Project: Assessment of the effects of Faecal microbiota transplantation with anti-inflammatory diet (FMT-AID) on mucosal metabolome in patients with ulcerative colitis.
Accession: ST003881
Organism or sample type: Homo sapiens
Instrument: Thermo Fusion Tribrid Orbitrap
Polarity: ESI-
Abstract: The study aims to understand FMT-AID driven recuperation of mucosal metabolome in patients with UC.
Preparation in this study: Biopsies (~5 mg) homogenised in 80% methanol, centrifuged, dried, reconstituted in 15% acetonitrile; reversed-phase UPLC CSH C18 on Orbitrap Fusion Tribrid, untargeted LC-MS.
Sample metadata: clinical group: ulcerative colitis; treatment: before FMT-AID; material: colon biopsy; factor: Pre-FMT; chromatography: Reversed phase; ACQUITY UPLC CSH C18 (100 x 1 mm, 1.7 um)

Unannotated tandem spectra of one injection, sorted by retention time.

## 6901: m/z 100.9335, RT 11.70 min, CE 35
51.119 (52), 52.550 (48), 53.123 (57), 54.636 (54), 56.435 (44), 77.453 (46), 100.933 (100)

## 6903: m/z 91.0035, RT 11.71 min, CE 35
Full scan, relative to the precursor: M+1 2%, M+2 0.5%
52.656 (100), 53.630 (79), 56.812 (92), 57.781 (93), 65.989 (92)

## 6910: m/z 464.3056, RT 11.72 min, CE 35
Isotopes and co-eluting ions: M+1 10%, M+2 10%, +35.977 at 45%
78.959 (37), 80.963 (4), 122.000 (2), 140.011 (21), 141.014 (2), 142.015 (4), 152.995 (2), 168.119 (1), 196.037 (13), 197.041 (7), 198.041 (6), 265.252 (3), 266.256 (4), 267.257 (5), 275.906 (1), 311.167 (2), 403.259 (7), 464.306 (100)

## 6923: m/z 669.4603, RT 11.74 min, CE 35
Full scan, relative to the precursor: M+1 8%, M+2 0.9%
100.933 (100), 101.933 (30), 130.943 (54), 131.943 (15)

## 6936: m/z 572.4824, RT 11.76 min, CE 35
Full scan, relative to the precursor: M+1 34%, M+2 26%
70.021 (7), 78.958 (23), 99.079 (6), 100.939 (8), 117.134 (7), 127.917 (7), 140.011 (8), 152.995 (83), 241.010 (15), 255.231 (18), 256.235 (35), 290.211 (7), 319.042 (8), 397.145 (8), 436.281 (16), 485.264 (16), 531.225 (8), 572.479 (100)

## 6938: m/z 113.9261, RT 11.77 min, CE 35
64.914 (8), 84.927 (9), 97.931 (97), 113.926 (100)

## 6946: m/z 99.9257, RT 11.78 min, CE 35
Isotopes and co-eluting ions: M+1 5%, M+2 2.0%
59.069 (11), 63.969 (11), 63.971 (14), 65.000 (11), 66.037 (11), 69.072 (13), 99.925 (100)

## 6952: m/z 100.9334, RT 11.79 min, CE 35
57.049 (90), 63.913 (82), 76.029 (84), 94.859 (87), 100.933 (100)

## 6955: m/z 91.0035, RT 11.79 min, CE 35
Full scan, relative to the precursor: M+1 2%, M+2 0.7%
70.967 (91), 72.360 (87), 86.432 (100)

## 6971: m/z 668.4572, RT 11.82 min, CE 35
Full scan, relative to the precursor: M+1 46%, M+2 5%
100.933 (100), 130.943 (55)

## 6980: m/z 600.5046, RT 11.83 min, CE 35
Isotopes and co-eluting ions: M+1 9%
61.988 (100), 78.958 (9), 84.045 (7), 152.995 (17), 239.237 (6), 241.011 (10), 254.247 (4), 255.232 (6), 267.232 (5), 283.263 (9), 284.266 (14), 294.279 (4), 296.258 (7), 298.274 (6), 310.274 (11), 342.300 (29), 464.312 (14), 554.513 (70)

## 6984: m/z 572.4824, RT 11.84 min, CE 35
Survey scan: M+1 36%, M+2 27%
58.939 (8), 78.958 (30), 110.881 (7), 116.154 (7), 116.928 (7), 152.995 (100), 200.937 (8), 241.011 (18), 241.896 (7), 255.232 (19), 256.236 (36), 260.108 (8), 311.167 (8), 436.281 (22), 485.267 (16), 565.717 (7), 572.480 (58)

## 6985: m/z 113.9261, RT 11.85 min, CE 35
65.056 (8), 87.909 (9), 97.931 (100), 101.863 (9), 113.926 (87)

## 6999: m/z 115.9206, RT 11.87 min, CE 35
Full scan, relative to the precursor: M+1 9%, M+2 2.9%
99.925 (100), 115.920 (94)

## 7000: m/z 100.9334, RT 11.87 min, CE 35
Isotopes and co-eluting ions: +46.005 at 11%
50.006 (47), 53.041 (47), 57.017 (53), 79.113 (52), 100.933 (100)

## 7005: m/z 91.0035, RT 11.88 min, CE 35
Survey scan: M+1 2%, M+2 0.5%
54.097 (90), 57.206 (90), 70.583 (98), 71.702 (91), 76.848 (100), 78.474 (86)

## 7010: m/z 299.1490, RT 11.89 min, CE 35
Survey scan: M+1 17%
79.957 (2), 88.956 (1), 94.924 (2), 116.928 (2), 151.039 (33), 183.011 (4), 184.014 (7), 185.007 (45), 185.016 (8), 186.015 (5), 225.180 (2), 230.996 (16), 237.029 (2), 253.216 (2), 255.022 (3), 299.148 (100)

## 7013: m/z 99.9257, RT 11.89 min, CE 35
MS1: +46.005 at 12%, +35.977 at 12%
51.693 (6), 59.010 (7), 59.592 (6), 60.111 (6), 61.409 (6), 65.184 (6), 72.404 (6), 73.642 (6), 99.925 (100)

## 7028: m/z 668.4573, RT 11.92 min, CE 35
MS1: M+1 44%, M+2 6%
100.933 (100), 130.943 (53)

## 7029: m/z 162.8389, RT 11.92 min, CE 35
67.153 (11), 74.396 (12), 76.929 (11), 79.297 (11), 80.441 (10), 95.740 (10), 113.332 (12), 118.992 (21), 162.838 (100)

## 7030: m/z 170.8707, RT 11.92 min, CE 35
102.956 (14), 126.880 (100), 130.983 (6)

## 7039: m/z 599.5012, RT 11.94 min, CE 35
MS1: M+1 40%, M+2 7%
61.988 (100), 78.958 (10), 152.995 (37), 241.011 (25), 283.263 (61), 311.167 (4), 315.048 (10), 463.300 (3)

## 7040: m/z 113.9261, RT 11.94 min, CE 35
62.010 (8), 72.089 (8), 86.072 (8), 97.931 (83), 113.926 (100)

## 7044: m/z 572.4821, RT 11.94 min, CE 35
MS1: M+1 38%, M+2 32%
59.007 (8), 78.958 (30), 105.127 (9), 150.008 (8), 152.995 (100), 174.955 (11), 241.011 (20), 242.014 (11), 255.232 (15), 256.236 (43), 274.958 (8), 436.280 (15), 485.263 (17), 572.478 (28)

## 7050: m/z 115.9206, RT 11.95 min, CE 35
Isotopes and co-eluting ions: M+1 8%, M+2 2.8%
99.925 (100), 115.920 (88)

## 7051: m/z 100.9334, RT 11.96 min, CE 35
83.930 (39), 100.933 (100)

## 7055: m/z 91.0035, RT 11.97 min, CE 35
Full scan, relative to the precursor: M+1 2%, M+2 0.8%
52.718 (82), 59.895 (85), 61.206 (83), 65.643 (100), 66.526 (91), 83.309 (79)

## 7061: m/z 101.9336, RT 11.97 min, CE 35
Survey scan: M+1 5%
51.929 (90), 57.426 (100), 63.571 (97), 66.323 (90), 67.445 (91), 77.115 (97), 83.183 (96)

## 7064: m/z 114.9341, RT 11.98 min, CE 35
93.065 (7), 97.931 (100), 100.965 (9), 114.933 (92)

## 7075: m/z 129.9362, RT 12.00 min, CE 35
61.988 (100), 66.059 (6), 88.040 (7), 94.874 (9), 97.931 (10), 108.031 (7), 114.924 (6), 126.905 (8)

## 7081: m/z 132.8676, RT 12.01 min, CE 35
99.925 (17), 100.933 (61), 102.931 (29), 102.937 (5), 115.920 (100), 132.867 (21)

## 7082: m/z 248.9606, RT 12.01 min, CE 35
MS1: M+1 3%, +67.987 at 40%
92.919 (7), 112.985 (100), 136.909 (6), 148.812 (3)

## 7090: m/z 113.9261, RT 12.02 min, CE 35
52.922 (7), 74.991 (6), 97.931 (100), 113.926 (80)

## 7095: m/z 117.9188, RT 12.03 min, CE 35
99.925 (44), 100.925 (100), 101.924 (29), 101.929 (4), 117.919 (27)

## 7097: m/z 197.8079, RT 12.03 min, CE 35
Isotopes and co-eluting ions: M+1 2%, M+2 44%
61.988 (4), 103.976 (4), 160.841 (37), 162.838 (100), 197.807 (42)

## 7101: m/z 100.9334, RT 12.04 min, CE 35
51.900 (47), 62.037 (50), 78.909 (47), 98.025 (44), 100.933 (100)

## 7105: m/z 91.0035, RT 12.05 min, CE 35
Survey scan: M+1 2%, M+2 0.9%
61.850 (100), 72.391 (84), 80.751 (91), 82.962 (91), 86.249 (91)

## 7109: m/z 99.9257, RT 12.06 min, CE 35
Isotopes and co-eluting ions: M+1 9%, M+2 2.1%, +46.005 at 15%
52.647 (6), 65.527 (5), 75.934 (5), 83.758 (6), 99.925 (100)

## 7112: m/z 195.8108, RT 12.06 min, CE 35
160.841 (100), 164.835 (4), 195.810 (37)

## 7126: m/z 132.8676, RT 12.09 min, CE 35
99.925 (19), 100.933 (64), 102.931 (25), 102.937 (5), 115.920 (100), 132.867 (39)

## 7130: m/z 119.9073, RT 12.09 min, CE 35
50.738 (28), 59.762 (26), 61.988 (100), 64.019 (27), 66.357 (27), 71.548 (26), 75.710 (25), 76.173 (28), 80.786 (26), 89.030 (27), 93.700 (27), 101.273 (30)

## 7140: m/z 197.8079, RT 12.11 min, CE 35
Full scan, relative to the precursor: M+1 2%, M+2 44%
160.841 (35), 162.838 (100), 197.807 (36)

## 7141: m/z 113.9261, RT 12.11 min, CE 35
54.606 (8), 68.232 (10), 97.931 (100), 113.926 (94)

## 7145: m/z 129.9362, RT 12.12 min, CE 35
61.988 (100), 71.016 (5), 88.040 (6), 97.930 (8), 102.972 (6)

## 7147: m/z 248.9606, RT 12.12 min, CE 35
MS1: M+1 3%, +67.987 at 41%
92.919 (10), 112.985 (100), 136.909 (6), 180.912 (5)

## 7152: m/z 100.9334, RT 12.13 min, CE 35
76.041 (65), 100.933 (100)

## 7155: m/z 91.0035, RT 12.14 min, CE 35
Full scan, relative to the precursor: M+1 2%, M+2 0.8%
61.612 (97), 61.756 (96), 64.698 (80), 65.235 (95), 82.047 (100), 86.041 (94)

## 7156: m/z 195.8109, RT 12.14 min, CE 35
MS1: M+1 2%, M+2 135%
160.841 (100), 164.835 (4), 195.810 (32)

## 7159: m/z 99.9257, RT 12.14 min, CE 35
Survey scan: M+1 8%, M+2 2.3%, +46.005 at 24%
50.101 (5), 66.183 (5), 72.860 (5), 73.653 (5), 76.426 (5), 89.244 (4), 90.810 (5), 97.342 (6), 99.925 (100)

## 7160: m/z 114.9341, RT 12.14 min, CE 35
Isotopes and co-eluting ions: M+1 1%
67.939 (6), 97.931 (100), 110.920 (6), 114.933 (79)

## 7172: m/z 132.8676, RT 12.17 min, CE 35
99.925 (18), 100.933 (67), 102.931 (27), 102.937 (5), 115.920 (100), 132.867 (50)

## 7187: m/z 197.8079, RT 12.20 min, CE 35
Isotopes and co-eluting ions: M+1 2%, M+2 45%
61.988 (4), 103.976 (4), 108.935 (3), 160.841 (43), 162.838 (100), 197.807 (55)

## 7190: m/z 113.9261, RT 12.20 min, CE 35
60.055 (9), 79.950 (10), 97.931 (100), 113.926 (85)

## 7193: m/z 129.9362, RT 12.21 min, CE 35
53.908 (4), 61.988 (100), 88.040 (5), 93.944 (4), 104.868 (4)

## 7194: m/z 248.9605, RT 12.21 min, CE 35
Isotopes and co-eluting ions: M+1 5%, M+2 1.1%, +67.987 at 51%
92.919 (10), 112.985 (100), 136.909 (6), 180.912 (5)

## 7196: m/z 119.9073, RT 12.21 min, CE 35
55.072 (18), 61.988 (100)

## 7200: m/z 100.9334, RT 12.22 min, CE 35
58.889 (73), 96.084 (100)

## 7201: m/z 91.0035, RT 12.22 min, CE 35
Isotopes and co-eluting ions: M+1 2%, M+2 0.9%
50.207 (90), 51.064 (90), 61.426 (100)

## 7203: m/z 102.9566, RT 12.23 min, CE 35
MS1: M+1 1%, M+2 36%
52.629 (91), 54.016 (93), 66.374 (79), 70.559 (96), 72.486 (87), 73.173 (100), 75.351 (87), 87.278 (94), 90.183 (92)

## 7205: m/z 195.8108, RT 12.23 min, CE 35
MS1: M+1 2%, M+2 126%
160.841 (100), 164.835 (7), 195.810 (39)

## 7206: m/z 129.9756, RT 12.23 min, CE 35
61.988 (100), 87.947 (6), 88.040 (4), 97.931 (11), 108.067 (4), 121.862 (5), 124.920 (5)

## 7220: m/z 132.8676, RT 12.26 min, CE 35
99.925 (21), 100.933 (63), 102.931 (19), 102.937 (4), 115.920 (100), 132.867 (62)

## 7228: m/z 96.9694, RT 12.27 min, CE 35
78.959 (100), 79.957 (41)

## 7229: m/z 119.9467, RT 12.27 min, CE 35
57.025 (18), 61.988 (100), 78.913 (17), 96.882 (18)

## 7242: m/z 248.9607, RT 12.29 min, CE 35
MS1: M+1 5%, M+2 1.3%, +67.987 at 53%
92.919 (13), 112.985 (100), 136.909 (13), 152.917 (5), 180.911 (6)

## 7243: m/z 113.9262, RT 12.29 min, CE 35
52.605 (11), 53.983 (10), 65.206 (11), 68.263 (10), 77.715 (12), 97.600 (12), 97.931 (100), 100.410 (11), 102.252 (10), 108.405 (11), 113.926 (91)

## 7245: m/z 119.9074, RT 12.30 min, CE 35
53.011 (22), 54.586 (21), 61.988 (100), 64.397 (19), 66.641 (20), 84.259 (19), 99.504 (22), 106.176 (21)

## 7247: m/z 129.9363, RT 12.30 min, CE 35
56.921 (6), 61.988 (100), 76.958 (6), 88.040 (10), 97.931 (11), 125.869 (7)

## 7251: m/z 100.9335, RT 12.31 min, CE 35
56.014 (95), 61.041 (94), 100.933 (100)

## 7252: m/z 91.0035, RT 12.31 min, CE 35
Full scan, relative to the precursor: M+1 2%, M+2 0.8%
52.493 (98), 56.802 (100)

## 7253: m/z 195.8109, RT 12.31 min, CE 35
158.846 (3), 160.841 (100), 164.835 (7), 195.810 (27)

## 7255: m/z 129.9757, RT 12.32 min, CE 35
61.988 (100), 63.983 (8), 88.022 (5), 88.025 (6), 88.040 (8), 97.930 (8)

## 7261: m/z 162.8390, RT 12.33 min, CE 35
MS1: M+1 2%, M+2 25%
65.789 (5), 74.524 (5), 91.755 (5), 92.787 (6), 94.924 (10), 96.159 (5), 157.755 (6), 162.838 (100)

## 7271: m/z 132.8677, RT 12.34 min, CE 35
78.959 (4), 99.925 (17), 100.933 (58), 102.932 (22), 115.920 (93), 132.867 (100)
